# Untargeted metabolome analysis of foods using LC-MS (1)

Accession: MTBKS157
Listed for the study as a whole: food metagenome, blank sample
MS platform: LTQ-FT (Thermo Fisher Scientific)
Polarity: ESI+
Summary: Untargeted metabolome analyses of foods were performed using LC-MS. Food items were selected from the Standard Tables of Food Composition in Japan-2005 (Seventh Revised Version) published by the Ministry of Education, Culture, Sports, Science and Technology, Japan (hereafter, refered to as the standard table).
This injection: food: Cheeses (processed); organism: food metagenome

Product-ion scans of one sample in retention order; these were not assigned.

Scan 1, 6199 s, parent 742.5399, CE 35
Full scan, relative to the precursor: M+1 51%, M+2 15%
data <- data.frame(productMz = c(601.544),
  height = c(100))

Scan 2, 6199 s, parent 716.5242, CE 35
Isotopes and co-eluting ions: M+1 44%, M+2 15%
data <- data.frame(productMz = c(575.523, 699.367),
  height = c(100, 7))

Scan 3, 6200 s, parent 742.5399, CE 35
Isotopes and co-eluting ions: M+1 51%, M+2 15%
data <- data.frame(productMz = c(523.471, 601.683, 602.569),
  height = c(7, 17, 100))

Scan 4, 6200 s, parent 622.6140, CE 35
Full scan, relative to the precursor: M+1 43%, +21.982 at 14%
data <- data.frame(productMz = c(297.111, 353.369, 381.003, 451.387, 452.062, 463.399, 490.516, 491.483, 492.531, 519.697, 591.371, 604.062, 604.688),
  height = c(5, 6, 5, 8, 5, 12, 8, 14, 6, 4, 6, 35, 100))

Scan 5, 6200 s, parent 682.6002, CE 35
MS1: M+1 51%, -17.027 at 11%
data <- data.frame(productMz = c(383.395, 409.494, 411.457, 437.368, 439.408, 465.503, 493.507, 521.524, 549.436, 597.620, 664.708, 665.491),
  height = c(100, 16, 14, 39, 14, 18, 22, 37, 49, 4, 4, 21))

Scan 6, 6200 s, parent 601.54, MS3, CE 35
data <- data.frame(productMz = c(181.323, 208.824, 221.294, 227.342, 245.169, 247.444, 255.051, 263.285, 265.270, 273.494, 301.467, 319.403, 321.375, 341.728, 407.926, 527.549),
  height = c(13, 8, 7, 8, 15, 9, 14, 85, 100, 15, 6, 25, 18, 9, 4, 20))

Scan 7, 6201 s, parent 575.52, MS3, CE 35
data <- data.frame(productMz = c(155.126, 177.149, 221.393, 237.382, 239.115, 249.160, 263.303, 265.478, 277.347, 295.144, 301.404, 307.450, 313.644, 319.247, 359.469, 419.580, 465.719, 483.314, 501.713, 519.401),
  height = c(7, 14, 14, 11, 38, 10, 100, 9, 13, 6, 29, 6, 44, 43, 9, 5, 12, 5, 53, 4))

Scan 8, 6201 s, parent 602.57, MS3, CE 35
data <- data.frame(productMz = c(174.809, 192.328, 203.181, 205.309, 226.722, 231.161, 234.533, 245.413, 248.469, 264.399, 265.216, 266.433, 319.494, 320.474, 336.938, 340.373, 546.251),
  height = c(62, 21, 64, 23, 33, 11, 32, 22, 61, 16, 100, 38, 69, 46, 52, 18, 15))

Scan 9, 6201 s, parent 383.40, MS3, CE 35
data <- data.frame(productMz = c(108.801, 127.067, 129.204, 155.111, 182.989, 193.388, 211.086, 239.226, 248.630, 257.240),
  height = c(49, 64, 24, 47, 27, 25, 100, 21, 20, 60))

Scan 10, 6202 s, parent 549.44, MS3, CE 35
data <- data.frame(productMz = c(211.562, 265.372, 493.572, 531.518),
  height = c(11, 58, 100, 13))

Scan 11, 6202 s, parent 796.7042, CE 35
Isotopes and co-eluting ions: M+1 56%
data <- data.frame(productMz = c(439.434, 465.560, 467.391, 468.507, 469.477, 491.572, 493.658, 503.480, 509.524, 519.467, 521.561, 537.556, 547.684, 549.602, 551.776, 563.474, 565.531, 575.558, 577.536, 592.979, 593.584, 595.365, 603.855, 655.525, 692.638, 729.138, 730.091, 747.566, 765.642, 778.634),
  height = c(6, 44, 100, 9, 4, 44, 26, 5, 15, 11, 27, 5, 14, 14, 7, 8, 8, 56, 6, 6, 14, 6, 13, 6, 5, 5, 5, 21, 7, 10))

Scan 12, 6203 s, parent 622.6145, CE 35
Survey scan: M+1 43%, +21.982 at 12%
data <- data.frame(productMz = c(491.343, 573.440, 576.967, 591.236, 604.445, 605.255),
  height = c(7, 8, 6, 8, 100, 8))

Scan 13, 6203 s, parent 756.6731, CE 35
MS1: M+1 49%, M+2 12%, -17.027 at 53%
data <- data.frame(productMz = c(269.112, 341.111, 452.045, 487.282, 497.321, 500.726, 503.465, 507.310, 523.236, 524.291, 529.373, 591.435, 592.470, 613.571, 618.348, 645.585, 647.121, 679.341, 682.610, 698.884, 718.387, 722.274, 729.448, 738.758, 739.797),
  height = c(32, 13, 11, 100, 16, 27, 27, 23, 16, 19, 40, 36, 32, 47, 25, 35, 37, 14, 12, 24, 16, 23, 42, 37, 46))

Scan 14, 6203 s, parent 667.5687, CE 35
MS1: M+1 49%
data <- data.frame(productMz = c(411.430, 412.441, 429.221, 495.492, 496.515, 512.487, 513.171, 514.257),
  height = c(33, 9, 7, 100, 42, 4, 33, 13))

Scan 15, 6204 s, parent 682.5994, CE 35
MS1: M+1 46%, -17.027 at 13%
data <- data.frame(productMz = c(383.336, 409.360, 411.398, 437.441, 439.404, 465.473, 493.384, 521.468, 549.460, 664.884, 665.619),
  height = c(100, 11, 12, 41, 15, 31, 21, 41, 71, 5, 18))

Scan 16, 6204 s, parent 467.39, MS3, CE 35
data <- data.frame(productMz = c(137.033, 154.898, 438.360),
  height = c(94, 90, 100))

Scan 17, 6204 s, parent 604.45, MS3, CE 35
data <- data.frame(productMz = c(236.201, 250.451, 252.159, 264.399, 267.216, 282.335, 340.641, 355.518, 356.414, 434.596, 574.626, 586.622),
  height = c(10, 4, 8, 100, 6, 10, 5, 5, 7, 5, 8, 62))

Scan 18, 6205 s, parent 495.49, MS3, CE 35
data <- data.frame(productMz = c(201.261, 211.119, 223.063, 225.044, 243.194, 261.078, 295.039, 313.157, 331.167, 479.519, 480.566),
  height = c(4, 9, 5, 5, 85, 24, 26, 10, 8, 100, 14))

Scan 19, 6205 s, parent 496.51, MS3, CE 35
data <- data.frame(productMz = c(153.072, 243.168, 244.146, 261.098, 262.015, 294.844, 296.442, 440.538, 478.591, 479.641, 480.515),
  height = c(5, 35, 25, 15, 6, 5, 4, 4, 4, 37, 100))

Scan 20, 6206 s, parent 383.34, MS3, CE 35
data <- data.frame(productMz = c(109.109, 111.109, 123.033, 126.623, 127.277, 137.067, 155.217, 157.095, 183.202, 210.898, 211.521, 214.267),
  height = c(5, 10, 9, 17, 7, 10, 11, 7, 9, 100, 5, 9))

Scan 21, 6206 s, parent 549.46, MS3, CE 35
data <- data.frame(productMz = c(182.808, 210.926, 246.072, 265.361, 285.177),
  height = c(72, 31, 74, 100, 39))

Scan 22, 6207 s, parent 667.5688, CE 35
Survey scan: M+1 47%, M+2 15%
data <- data.frame(productMz = c(411.380, 429.029, 495.495, 512.527, 513.157),
  height = c(29, 9, 100, 4, 31))

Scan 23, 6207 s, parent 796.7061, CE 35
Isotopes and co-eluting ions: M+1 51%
data <- data.frame(productMz = c(352.987, 464.035, 465.418, 467.470, 468.563, 480.049, 481.673, 491.556, 493.572, 496.472, 507.464, 508.495, 509.485, 521.636, 523.677, 525.128, 535.758, 537.670, 547.722, 550.271, 564.705, 575.636, 592.846, 593.660, 597.790, 606.008, 680.217, 697.648, 711.560, 732.471, 746.663, 747.616, 764.585, 765.549, 778.598, 779.448),
  height = c(19, 10, 45, 100, 42, 11, 15, 45, 38, 12, 33, 65, 37, 29, 20, 9, 9, 39, 27, 23, 17, 47, 22, 30, 14, 13, 19, 16, 17, 18, 18, 34, 25, 14, 27, 11))

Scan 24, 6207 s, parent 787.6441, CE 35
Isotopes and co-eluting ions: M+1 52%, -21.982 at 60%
data <- data.frame(productMz = c(319.318, 320.341, 321.334, 323.357, 463.196, 487.363, 489.414, 493.659, 505.535, 515.620, 529.566, 530.681, 531.600, 557.166, 558.619, 559.607, 561.645, 569.673, 586.872, 587.718, 589.033, 613.700, 614.628, 615.687, 616.472, 617.537, 643.580, 675.412, 699.502, 744.063, 768.942, 769.753),
  height = c(8, 15, 34, 9, 4, 4, 11, 7, 51, 7, 23, 45, 95, 5, 21, 65, 5, 8, 26, 49, 6, 4, 25, 100, 4, 9, 9, 4, 12, 5, 8, 15))

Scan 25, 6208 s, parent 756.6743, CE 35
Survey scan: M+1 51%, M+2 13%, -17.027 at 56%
data <- data.frame(productMz = c(249.060, 254.998, 271.111, 437.439, 455.462, 458.474, 459.146, 472.476, 512.033, 528.242, 529.525, 555.768, 608.426, 610.833, 640.129, 671.146, 701.533, 712.703, 738.660),
  height = c(23, 10, 31, 20, 19, 10, 14, 12, 7, 55, 8, 9, 12, 35, 25, 30, 65, 22, 100))

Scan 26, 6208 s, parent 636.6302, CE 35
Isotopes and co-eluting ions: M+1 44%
data <- data.frame(productMz = c(321.305, 353.345, 490.304, 520.283, 548.548, 569.302, 587.525, 618.654),
  height = c(4, 4, 4, 10, 5, 5, 6, 100))

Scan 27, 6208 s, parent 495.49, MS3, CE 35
data <- data.frame(productMz = c(210.854, 224.847, 227.303, 243.207, 261.238, 283.583, 295.087, 297.404, 313.443, 439.339, 479.588),
  height = c(15, 9, 4, 95, 15, 12, 48, 18, 29, 12, 100))

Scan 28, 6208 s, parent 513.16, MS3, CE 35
data <- data.frame(productMz = c(133.371, 340.311),
  height = c(58, 100))

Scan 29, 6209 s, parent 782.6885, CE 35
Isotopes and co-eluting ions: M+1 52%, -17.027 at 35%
data <- data.frame(productMz = c(263.048, 295.154, 299.219, 315.065, 325.086, 395.275, 437.437, 453.517, 462.288, 519.609, 521.558, 522.406, 524.784, 525.748, 526.484, 537.693, 551.310, 564.551, 608.437, 619.809, 634.707, 652.526, 666.452, 677.497, 680.128, 682.378, 698.703, 718.214, 720.546, 726.592, 733.875, 739.619, 763.353, 764.620, 766.875, 771.619),
  height = c(31, 16, 33, 52, 17, 32, 16, 23, 19, 23, 19, 37, 22, 75, 16, 32, 46, 29, 52, 51, 24, 31, 56, 14, 79, 18, 20, 18, 20, 99, 46, 50, 26, 100, 19, 32))

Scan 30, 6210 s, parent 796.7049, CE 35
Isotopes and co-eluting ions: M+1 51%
data <- data.frame(productMz = c(315.127, 463.370, 465.522, 467.482, 468.485, 491.503, 493.376, 495.556, 508.552, 509.591, 519.547, 521.473, 523.540, 525.707, 537.610, 547.486, 549.521, 564.453, 565.740, 575.596, 577.484, 591.599, 592.569, 593.645, 663.488, 729.712, 747.618, 764.790, 778.703),
  height = c(4, 7, 29, 100, 19, 41, 35, 4, 21, 15, 28, 10, 27, 6, 6, 13, 6, 5, 7, 28, 16, 7, 12, 8, 4, 9, 43, 9, 16))

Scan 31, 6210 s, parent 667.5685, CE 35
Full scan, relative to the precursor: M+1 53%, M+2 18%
data <- data.frame(productMz = c(429.044, 495.577, 513.202, 607.512),
  height = c(13, 100, 33, 5))

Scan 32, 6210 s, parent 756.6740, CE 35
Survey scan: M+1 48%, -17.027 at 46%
data <- data.frame(productMz = c(234.855, 264.956, 369.207, 397.425, 445.464, 483.233, 494.366, 537.344, 581.338, 585.354, 615.561, 648.618, 674.491, 698.327, 699.056, 700.208, 713.214, 718.656, 719.560, 725.130, 738.158),
  height = c(31, 12, 19, 53, 36, 24, 19, 36, 12, 45, 26, 45, 75, 41, 21, 55, 32, 47, 23, 13, 100))

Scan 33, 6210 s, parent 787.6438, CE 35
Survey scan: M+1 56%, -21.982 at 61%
data <- data.frame(productMz = c(257.204, 275.313, 319.184, 321.350, 323.390, 349.758, 467.466, 491.573, 503.510, 505.456, 515.353, 529.486, 530.444, 531.599, 557.400, 559.643, 577.357, 587.122, 587.724, 601.709, 613.401, 614.888, 615.610, 617.511, 643.808, 699.477, 713.689, 768.920, 769.846),
  height = c(6, 5, 24, 42, 6, 8, 4, 6, 14, 28, 9, 21, 15, 100, 5, 29, 5, 8, 39, 5, 11, 16, 91, 22, 7, 9, 10, 4, 8))

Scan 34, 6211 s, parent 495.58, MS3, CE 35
data <- data.frame(productMz = c(182.902, 241.227, 243.140, 261.107, 295.238, 479.489),
  height = c(11, 5, 50, 13, 6, 100))

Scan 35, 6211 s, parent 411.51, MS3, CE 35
data <- data.frame(productMz = c(159.092, 177.176, 225.231, 247.018, 295.140, 312.975, 341.779, 395.375),
  height = c(35, 5, 6, 4, 22, 6, 8, 100))

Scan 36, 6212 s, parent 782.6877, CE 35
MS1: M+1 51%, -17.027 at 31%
data <- data.frame(productMz = c(227.141, 281.335, 331.300, 453.250, 467.129, 468.286, 494.538, 495.552, 498.312, 503.761, 507.373, 509.589, 512.705, 513.608, 523.573, 528.580, 536.540, 537.555, 549.537, 551.942, 558.722, 577.389, 579.464, 582.621, 603.364, 607.321, 615.515, 652.390, 662.610, 680.856, 698.388, 724.699, 744.308, 751.103, 764.391, 765.509),
  height = c(19, 26, 41, 54, 26, 17, 13, 12, 13, 41, 16, 100, 15, 22, 21, 19, 16, 23, 29, 17, 22, 63, 25, 14, 17, 73, 20, 85, 26, 17, 20, 15, 33, 35, 13, 26))

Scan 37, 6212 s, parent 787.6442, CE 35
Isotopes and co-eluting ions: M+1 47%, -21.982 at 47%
data <- data.frame(productMz = c(319.385, 320.338, 321.299, 467.257, 475.299, 487.451, 488.266, 489.353, 503.447, 505.548, 529.840, 530.872, 531.573, 557.469, 558.470, 559.656, 586.180, 587.469, 613.939, 614.711, 615.596, 617.686, 642.688, 643.633, 699.239, 713.646, 769.445),
  height = c(11, 7, 44, 7, 4, 8, 6, 11, 4, 25, 16, 28, 100, 9, 7, 38, 14, 57, 4, 23, 75, 15, 5, 15, 5, 5, 19))

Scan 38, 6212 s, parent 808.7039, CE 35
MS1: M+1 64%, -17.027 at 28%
data <- data.frame(productMz = c(264.169, 284.950, 287.294, 435.702, 459.528, 460.288, 474.169, 496.500, 523.291, 535.801, 549.574, 551.582, 580.367, 592.622, 603.739, 607.682, 610.586, 628.667, 634.483, 644.661, 646.923, 660.498, 663.495, 720.521, 739.958, 743.886, 744.844, 745.951, 748.225, 749.082, 763.305, 764.799, 766.638, 774.363, 790.139, 790.759),
  height = c(58, 52, 21, 37, 37, 27, 19, 26, 35, 46, 28, 41, 31, 36, 23, 51, 34, 100, 34, 25, 89, 29, 28, 76, 20, 26, 46, 19, 27, 33, 22, 26, 21, 58, 60, 33))

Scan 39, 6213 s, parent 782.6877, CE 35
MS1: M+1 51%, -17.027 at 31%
data <- data.frame(productMz = c(263.234, 409.449, 453.372, 455.512, 481.465, 495.522, 496.443, 505.438, 509.417, 510.334, 515.263, 519.801, 521.359, 523.468, 527.485, 545.581, 551.740, 555.426, 579.641, 606.983, 611.721, 617.896, 625.861, 635.462, 653.291, 659.428, 667.525, 681.735, 706.070, 722.201, 725.523, 733.944, 755.905, 765.901, 766.510, 767.146),
  height = c(23, 51, 87, 77, 31, 39, 45, 24, 88, 31, 36, 51, 29, 36, 93, 56, 23, 24, 83, 100, 56, 31, 31, 30, 24, 27, 27, 39, 51, 29, 82, 55, 54, 28, 24, 39))

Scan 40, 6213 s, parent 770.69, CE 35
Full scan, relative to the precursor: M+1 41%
data <- data.frame(productMz = c(437.486, 439.446, 465.375, 467.487, 482.195, 483.784, 495.548, 511.280, 521.560, 523.576, 549.585, 551.664, 566.787, 605.613, 650.425, 721.653, 739.205, 752.538),
  height = c(26, 37, 35, 100, 4, 5, 25, 7, 10, 17, 26, 12, 6, 54, 5, 79, 23, 8))
